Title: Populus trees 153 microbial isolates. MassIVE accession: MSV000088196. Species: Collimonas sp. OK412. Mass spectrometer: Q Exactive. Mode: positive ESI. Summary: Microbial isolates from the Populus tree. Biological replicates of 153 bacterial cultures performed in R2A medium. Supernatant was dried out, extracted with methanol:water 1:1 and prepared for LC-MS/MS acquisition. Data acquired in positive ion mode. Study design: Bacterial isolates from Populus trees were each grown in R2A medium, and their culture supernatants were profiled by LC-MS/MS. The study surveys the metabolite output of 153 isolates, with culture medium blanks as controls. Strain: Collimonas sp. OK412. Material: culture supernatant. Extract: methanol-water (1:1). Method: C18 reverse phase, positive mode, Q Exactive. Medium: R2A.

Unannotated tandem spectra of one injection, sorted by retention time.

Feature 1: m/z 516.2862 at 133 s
(132.0844 100)
(401.2223 40)
(273.1636 29)
(227.1030 19)
(226.1190 16)
(245.1687 10)
(516.2842 7)
(402.2254 6)
(373.2274 6)
(129.1025 5)
(133.0876 5)
(244.1299 3)
(116.0707 3)
(385.2563 3)
(290.1904 3)
(274.1670 2)
(228.1064 2)

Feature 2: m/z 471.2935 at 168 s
(427.3035 100)
(314.2192 65)
(253.1663 27)
(428.3068 14)
(279.1821 10)
(271.1769 7)
(410.2768 7)
(288.2036 6)
(315.2227 5)
(302.1716 5)
(297.1926 5)
(113.0711 4)
(384.2617 3)
(296.2086 3)
(229.1552 3)
(312.1715 2)
(366.2506 2)
(112.1123 2)

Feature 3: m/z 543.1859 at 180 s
(244.0960 100)
(459.1281 72)
(441.1178 71)
(442.1007 61)
(458.1206 49)
(424.0912 41)
(440.1100 39)
(361.1514 30)
(371.1011 19)
(243.0880 18)
(399.0961 11)
(245.0999 9)
(460.1328 9)
(443.1045 9)
(344.1250 8)
(246.0878 8)
(244.0732 7)
(381.0858 7)
(135.0919 7)
(283.1083 7)
(343.1411 5)
(219.0768 5)

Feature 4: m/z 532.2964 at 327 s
(488.2717 100)
(176.0661 36)
(233.1501 34)
(489.2747 18)
(228.1962 16)
(388.1827 15)
(532.2979 13)
(256.1913 10)
(470.2611 8)
(470.3232 6)
(215.1390 4)
(217.0929 3)
(468.2659 3)
(123.0807 3)
(187.1444 2)

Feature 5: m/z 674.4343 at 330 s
(339.2284 100)
(228.1961 31)
(256.1911 30)
(357.2391 18)
(340.2317 12)
(438.2972 9)
(219.1346 9)
(201.1235 8)
(187.1442 7)
(173.1283 6)
(215.1391 6)
(205.1185 5)
(288.1561 5)
(410.3018 5)
(452.3129 4)
(313.2119 3)
(302.1720 3)
(424.3158 3)
(197.1284 3)
(229.1996 3)
(187.1078 2)
(401.2393 2)

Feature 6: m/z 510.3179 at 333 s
(510.3156 100)
(397.2315 49)
(398.2351 7)
(379.2205 3)
(142.0476 3)
(466.2886 3)
(123.0806 2)
(297.1425 2)
(353.2055 2)
(335.2313 1)
(492.3053 1)
(111.0807 1)

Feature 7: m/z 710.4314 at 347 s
(710.4320 100)
(597.3478 29)
(598.3505 5)
(579.3375 3)
(692.4222 3)
(536.2932 2)
(666.4055 2)
(464.3099 1)
(553.3217 1)
(610.3412 1)
(693.4245 1)

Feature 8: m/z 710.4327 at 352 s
(710.4321 100)
(597.3479 30)
(598.3508 7)
(692.4210 4)
(579.3370 3)
(536.2913 2)
(666.4054 1)
(464.3107 1)
(123.0804 1)
(510.3156 1)
(553.3218 1)
(693.4252 1)
(610.3420 1)

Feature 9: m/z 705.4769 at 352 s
(339.2283 100)
(256.1911 28)
(452.3125 27)
(357.2389 26)
(228.1962 20)
(219.1343 17)
(187.1444 13)
(302.1714 12)
(340.2318 11)
(215.1395 9)
(424.3176 8)
(201.1237 6)
(453.3156 5)
(313.2127 4)
(284.1610 3)
(358.2421 3)
(539.3438 3)
(197.1288 3)
(169.1340 3)
(433.2664 3)
(557.3546 2)
(415.2553 2)

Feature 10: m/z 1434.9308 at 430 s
(339.2284 100)
(452.3126 43)
(228.1960 20)
(256.1910 19)
(357.2393 13)
(539.3435 12)
(438.2961 10)
(284.1605 8)
(470.3235 8)
(424.3178 8)
(557.3561 7)
(219.1343 6)
(201.1232 5)
(521.3329 5)
(187.1443 5)
(861.5558 4)
(197.1283 4)
(870.5557 4)
(215.1393 4)
(383.2276 4)
(583.4067 4)
(373.2441 4)

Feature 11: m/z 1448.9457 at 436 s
(339.2284 100)
(452.3126 50)
(228.1962 18)
(256.1911 17)
(357.2391 14)
(424.3176 13)
(539.3446 13)
(557.3552 12)
(470.3235 10)
(284.1609 9)
(219.1344 7)
(302.1714 6)
(415.2554 6)
(521.3342 6)
(387.2608 5)
(397.2454 5)
(340.2317 4)
(215.1396 4)
(670.4401 4)
(201.1237 4)
(453.3160 4)
(187.1443 4)

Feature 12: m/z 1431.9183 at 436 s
(339.2285 100)
(452.3127 41)
(228.1962 19)
(256.1911 16)
(424.3178 16)
(357.2388 12)
(539.3446 11)
(284.1612 10)
(557.3550 9)
(302.1714 8)
(470.3234 8)
(219.1344 7)
(340.2321 7)
(187.1444 5)
(397.2449 5)
(415.2565 5)
(215.1394 5)
(387.2608 5)
(521.3336 5)
(453.3160 4)
(201.1236 4)
(197.1286 4)

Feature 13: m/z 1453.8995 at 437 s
(1453.8994 100)
(766.4575 85)
(710.4322 38)
(767.4625 13)
(339.2275 11)
(340.2314 10)
(453.3162 9)
(1409.6633 8)
(1410.9390 8)
(305.9960 7)
(341.2343 7)
(933.4131 7)
(599.6263 6)
(808.6514 6)
(257.8317 6)
(382.1862 6)
(153.1358 6)

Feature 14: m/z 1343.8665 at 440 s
(339.2284 100)
(452.3124 36)
(256.1910 19)
(228.1962 18)
(357.2389 13)
(424.3174 11)
(539.3444 11)
(284.1609 9)
(219.1343 8)
(438.2964 8)
(340.2318 7)
(470.3230 7)
(557.3557 7)
(302.1714 6)
(187.1443 4)
(201.1234 4)
(401.2402 4)
(397.2455 4)
(155.0705 4)
(521.3345 4)
(197.1287 4)
(415.2556 4)

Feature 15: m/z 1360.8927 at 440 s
(339.2283 100)
(452.3126 45)
(256.1911 19)
(228.1962 19)
(357.2390 13)
(539.3444 13)
(424.3172 10)
(438.2972 10)
(557.3548 9)
(284.1610 8)
(470.3230 8)
(340.2320 7)
(219.1342 6)
(302.1714 6)
(415.2556 5)
(187.1441 5)
(521.3351 5)
(197.1285 4)
(670.4399 4)
(215.1393 4)
(656.4221 4)
(397.2451 4)

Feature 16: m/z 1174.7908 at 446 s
(339.2285 100)
(470.3232 65)
(415.2555 57)
(233.1499 52)
(452.3126 47)
(433.2662 43)
(601.4182 39)
(256.1911 39)
(328.2238 33)
(228.1961 29)
(215.1394 28)
(357.2389 25)
(302.1714 17)
(284.1609 17)
(902.5834 16)
(539.3443 16)
(219.1343 15)
(346.2342 15)
(557.3552 14)
(424.3175 13)
(688.4490 13)
(884.5715 12)

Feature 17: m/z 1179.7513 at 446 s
(1179.7483 100)
(710.4321 74)
(711.4345 15)
(597.3484 13)
(1066.6621 13)
(1067.6716 6)
(598.3539 4)
(492.3074 4)
(1161.7423 4)
(195.0997 2)
(482.3507 2)
(402.9678 2)
(651.0909 2)
(214.8735 2)
(181.1018 2)
(123.0805 2)
(239.2250 2)

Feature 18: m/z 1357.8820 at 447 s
(339.2284 100)
(452.3124 41)
(228.1962 20)
(256.1910 18)
(424.3174 15)
(357.2389 13)
(539.3445 11)
(284.1608 10)
(219.1343 10)
(557.3550 9)
(470.3232 9)
(302.1714 8)
(415.2558 8)
(340.2316 6)
(387.2607 6)
(397.2453 6)
(521.3336 5)
(187.1443 5)
(215.1393 5)
(670.4391 5)
(201.1235 5)
(197.1286 4)

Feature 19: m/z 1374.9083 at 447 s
(339.2283 100)
(452.3123 52)
(228.1961 18)
(256.1910 16)
(539.3443 14)
(424.3174 14)
(357.2388 13)
(557.3552 12)
(470.3232 11)
(219.1342 10)
(284.1608 9)
(415.2556 8)
(670.4393 7)
(340.2317 7)
(302.1715 7)
(521.3337 6)
(397.2450 6)
(387.2607 5)
(453.3158 5)
(652.4291 5)
(433.2662 4)
(187.1443 4)

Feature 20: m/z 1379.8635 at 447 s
(1379.8644 100)
(710.4321 62)
(692.4213 54)
(579.3367 10)
(597.3480 9)
(693.4243 8)
(1266.7755 8)
(711.4335 7)
(339.2273 7)
(340.2311 6)
(1267.7869 3)
(454.3198 3)
(228.1965 2)
(453.3153 2)
(561.3243 2)
(130.9917 2)
(1043.3907 2)
(1287.2858 2)
(1361.8507 2)
(967.7138 2)
(257.1945 2)
(434.2128 2)

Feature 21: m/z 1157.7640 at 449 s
(339.2281 100)
(233.1499 63)
(470.3232 60)
(415.2554 58)
(256.1910 46)
(452.3123 41)
(328.2234 38)
(228.1961 36)
(433.2657 35)
(215.1392 34)
(357.2385 30)
(284.1606 22)
(601.4180 21)
(302.1709 16)
(346.2342 16)
(201.1233 15)
(539.3447 14)
(557.3541 13)
(219.1339 13)
(187.1440 12)
(424.3167 12)
(884.5677 11)

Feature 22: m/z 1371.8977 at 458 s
(339.2285 100)
(452.3126 36)
(228.1963 19)
(256.1912 18)
(357.2391 14)
(424.3176 14)
(539.3448 11)
(284.1610 10)
(219.1343 9)
(302.1715 8)
(557.3557 8)
(470.3229 8)
(340.2316 7)
(387.2607 6)
(187.1444 5)
(215.1395 5)
(521.3346 4)
(169.1337 4)
(397.2454 4)
(197.1289 4)
(201.1236 4)
(415.2559 4)

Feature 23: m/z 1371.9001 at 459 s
(339.2285 100)
(452.3125 38)
(228.1962 19)
(256.1911 18)
(357.2391 14)
(424.3177 13)
(539.3452 10)
(284.1608 9)
(557.3557 9)
(470.3241 8)
(219.1344 7)
(302.1714 7)
(387.2607 5)
(187.1444 5)
(201.1237 5)
(340.2319 4)
(415.2550 4)
(521.3345 4)
(453.3170 4)
(215.1391 4)
(197.1284 4)
(397.2458 4)

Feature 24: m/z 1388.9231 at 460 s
(339.2285 100)
(452.3125 50)
(256.1912 18)
(228.1962 17)
(424.3177 14)
(539.3444 13)
(357.2391 13)
(557.3554 12)
(219.1344 9)
(284.1610 8)
(470.3236 8)
(302.1715 7)
(340.2315 7)
(197.1288 6)
(453.3150 6)
(415.2558 6)
(387.2605 6)
(397.2454 5)
(652.4288 5)
(187.1442 4)
(215.1392 4)
(201.1239 4)

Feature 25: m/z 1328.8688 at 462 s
(339.2286 100)
(311.1971 86)
(424.2810 57)
(452.3133 28)
(415.2553 25)
(424.3169 23)
(387.2609 22)
(200.1646 22)
(397.2442 21)
(228.1962 19)
(539.3442 16)
(396.2860 15)
(511.3129 15)
(197.1283 15)
(201.1234 14)
(219.1343 13)
(1056.6570 13)
(615.3712 13)
(369.2496 12)
(284.1612 12)
(302.1715 12)
(332.2180 11)

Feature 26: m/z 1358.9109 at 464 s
(339.2282 100)
(323.2333 85)
(452.3129 69)
(436.3173 33)
(256.1908 32)
(219.1342 29)
(408.3216 26)
(357.2386 25)
(228.1964 22)
(415.2558 20)
(387.2612 18)
(541.3608 17)
(284.1606 16)
(302.1718 16)
(215.1393 16)
(454.3281 15)
(397.2451 15)
(523.3499 13)
(433.2662 13)
(197.1283 11)
(424.3169 11)
(521.3339 11)

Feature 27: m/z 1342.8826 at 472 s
(339.2283 100)
(452.3124 34)
(228.1962 21)
(424.3174 14)
(438.2968 13)
(1070.6714 12)
(256.1911 12)
(539.3447 10)
(557.3550 8)
(1052.6604 7)
(340.2319 6)
(521.3334 6)
(219.1344 6)
(357.2390 5)
(201.1234 5)
(415.2559 4)
(619.3673 4)
(284.1612 4)
(401.2404 4)
(383.2298 4)
(197.1286 4)
(525.3292 4)

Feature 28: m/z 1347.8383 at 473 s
(1347.8373 100)
(692.4216 21)
(678.4063 15)
(579.3389 6)
(679.4100 4)
(693.4252 3)
(340.2319 3)
(1234.7532 2)
(1062.0022 2)
(1182.8099 2)
(1134.4973 2)
(562.9940 2)
(497.0090 2)
(447.1851 2)
(482.2218 1)
(136.0150 1)

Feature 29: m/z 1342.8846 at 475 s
(339.2284 100)
(452.3125 26)
(228.1962 19)
(1070.6711 16)
(424.3188 13)
(539.3439 13)
(256.1907 12)
(557.3555 9)
(619.3663 9)
(1052.6613 8)
(438.2970 8)
(340.2318 7)
(415.2552 6)
(470.3237 6)
(318.2023 6)
(521.3329 5)
(401.2403 5)
(488.2712 5)
(219.1341 5)
(502.2893 5)
(815.4875 5)
(797.4772 5)

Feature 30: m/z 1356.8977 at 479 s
(339.2284 100)
(452.3125 42)
(228.1962 20)
(424.3175 19)
(539.3445 14)
(256.1910 11)
(1084.6876 10)
(557.3553 10)
(219.1343 9)
(415.2558 8)
(397.2452 8)
(670.4396 7)
(521.3341 7)
(387.2607 7)
(284.1610 6)
(1066.6769 6)
(340.2317 6)
(201.1235 6)
(470.3232 6)
(652.4287 5)
(633.3827 5)
(502.2880 5)

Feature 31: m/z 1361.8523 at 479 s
(1361.8540 100)
(692.4218 45)
(579.3373 8)
(693.4251 5)
(1248.7695 4)
(1343.8440 3)
(339.2282 2)
(340.2317 2)
(1261.7640 2)
(561.3264 1)
(1249.7720 1)
(341.2334 1)
(228.1954 1)
(446.2988 1)
(674.4117 1)

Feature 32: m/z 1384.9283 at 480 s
(339.2284 100)
(452.3129 38)
(228.1964 24)
(424.3180 21)
(539.3453 14)
(1084.6917 14)
(219.1342 12)
(397.2454 10)
(415.2560 10)
(256.1909 9)
(557.3550 8)
(484.2788 8)
(670.4399 8)
(201.1239 8)
(284.1607 8)
(340.2315 8)
(521.3356 7)
(470.3234 7)
(502.2880 7)
(579.3482 7)
(888.5668 6)
(387.2606 6)

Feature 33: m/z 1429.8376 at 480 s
(714.4039 100)
(1361.8501 37)
(1383.8259 23)
(684.3927 23)
(692.4191 20)
(715.4085 13)
(1362.8488 13)
(1384.8356 8)
(614.3176 7)
(1070.0117 6)
(1326.6611 6)
(193.9203 6)
(1127.9784 6)
(1041.2961 6)
(1287.0264 6)
(1214.7274 6)
(1105.8341 5)
(722.3669 5)
(762.8111 5)
(365.6693 5)
(1076.8043 5)
(305.8296 5)

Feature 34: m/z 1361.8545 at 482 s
(1361.8541 100)
(692.4220 40)
(579.3375 9)
(693.4265 5)
(1343.8512 3)
(1248.7750 3)
(1033.2694 2)
(637.5670 2)
(1061.8370 2)
(534.1987 2)
(173.9438 2)
(985.4943 2)
(203.2396 2)
(901.9888 2)
(453.8325 2)
(374.2517 2)
(387.9014 2)
(400.0943 1)
(425.3602 1)

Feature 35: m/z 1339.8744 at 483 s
(339.2284 100)
(452.3126 37)
(228.1962 21)
(256.1909 16)
(424.3162 15)
(539.3449 14)
(415.2566 10)
(521.3331 9)
(387.2605 9)
(397.2446 9)
(284.1607 8)
(201.1234 8)
(197.1287 7)
(219.1343 7)
(557.3557 7)
(670.4403 7)
(340.2319 6)
(502.2873 6)
(302.1714 5)
(357.2390 5)
(652.4280 5)
(187.1442 4)

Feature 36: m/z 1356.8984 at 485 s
(339.2284 100)
(452.3127 31)
(228.1957 21)
(424.3176 16)
(1084.6857 13)
(557.3550 12)
(539.3444 10)
(332.2189 10)
(256.1909 9)
(670.4380 9)
(219.1342 9)
(470.3237 8)
(633.3802 8)
(502.2894 8)
(484.2776 7)
(415.2564 7)
(387.2612 7)
(340.2324 7)
(397.2448 6)
(521.3347 6)
(201.1239 6)
(652.4271 6)

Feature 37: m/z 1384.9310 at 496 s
(339.2284 100)
(367.2598 97)
(480.3435 45)
(452.3123 39)
(256.2275 31)
(228.1961 25)
(219.1344 23)
(539.3432 19)
(415.2556 19)
(201.1237 17)
(397.2448 16)
(424.3174 16)
(387.2604 16)
(256.1906 16)
(1084.6879 14)
(557.3539 14)
(811.4943 14)
(452.3484 14)
(633.3824 13)
(284.1610 13)
(567.3744 12)
(615.3705 12)

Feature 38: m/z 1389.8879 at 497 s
(1389.8870 100)
(720.4497 25)
(692.4213 12)
(1331.8391 8)
(463.2086 5)
(996.4299 5)
(183.2324 5)
(843.6902 5)
(857.3043 5)
(603.9817 4)
(603.9100 4)
(415.7335 4)
(400.1854 4)
(235.9169 4)
(441.1566 4)

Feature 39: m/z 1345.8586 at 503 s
(1345.8588 100)
(692.4223 19)
(676.4267 18)
(1232.7743 4)
(579.3397 3)
(693.4267 3)
(563.3444 3)
(1327.8510 3)
(677.4286 2)
(1245.7744 1)
(1333.6667 1)
(235.1220 1)
(786.7037 1)
(1064.7595 1)
(131.0331 1)
(672.7880 1)
(364.1355 1)
(468.0219 1)
(146.9988 1)
